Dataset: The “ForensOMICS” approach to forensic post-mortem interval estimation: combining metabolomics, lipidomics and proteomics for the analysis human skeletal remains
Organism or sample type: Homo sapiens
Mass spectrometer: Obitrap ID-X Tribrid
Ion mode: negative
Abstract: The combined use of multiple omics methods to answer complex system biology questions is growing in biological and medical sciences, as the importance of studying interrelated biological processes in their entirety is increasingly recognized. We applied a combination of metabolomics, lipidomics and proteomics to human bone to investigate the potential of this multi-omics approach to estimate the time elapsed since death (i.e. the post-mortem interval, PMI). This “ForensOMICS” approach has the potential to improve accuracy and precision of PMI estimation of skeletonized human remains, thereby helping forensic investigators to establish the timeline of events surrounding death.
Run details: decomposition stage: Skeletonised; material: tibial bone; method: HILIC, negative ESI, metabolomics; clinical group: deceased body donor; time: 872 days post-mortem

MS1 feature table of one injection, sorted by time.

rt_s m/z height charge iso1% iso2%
201 792.424 5.0e4 - - -
201 474.156 4.9e4 - - -
201 451.175 4.7e4 - - -
201 424.235 4.7e4 - - -
202 480.376 3.4e5 - - -
202 592.296 2.4e5 - - -
202 588.461 1.9e5 - - -
202 687.479 9.7e4 - - -
202 477.155 8.3e4 - - -
202 561.451 7.9e4 - - -
202 610.503 6.7e4 - - -
202 431.191 6.5e4 - - -
202 859.408 6.1e4 - - -
202 594.646 5.8e4 - - -
202 666.451 4.7e4 - - -
203 888.699 7.9e4 - - -
203 512.394 1.5e5 - - -
203 692.540 1.1e5 - - -
203 411.232 8.7e4 - - -
203 375.256 8.4e4 - - -
203 1168.937 8.1e4 - - -
203 685.463 7.3e4 - - -
203 987.616 6.4e4 - - -
203 615.420 4.8e4 - - -
203 806.621 4.5e4 - - -
204 385.191 1.5e5 - - -
204 718.522 1.2e5 1 53 -
204 397.087 1.2e5 - - -
204 439.377 1.0e5 - - -
204 378.917 1.0e5 - - -
204 742.506 7.3e4 - - -
204 475.155 7.1e4 - - -
204 520.908 6.6e4 - - -
204 649.466 6.6e4 - - -
204 908.742 6.2e4 - - -
204 421.297 5.9e4 - - -
204 687.440 5.8e4 - - -
204 677.460 5.8e4 - - -
204 413.220 5.6e4 - - -
204 471.156 5.4e4 - - -
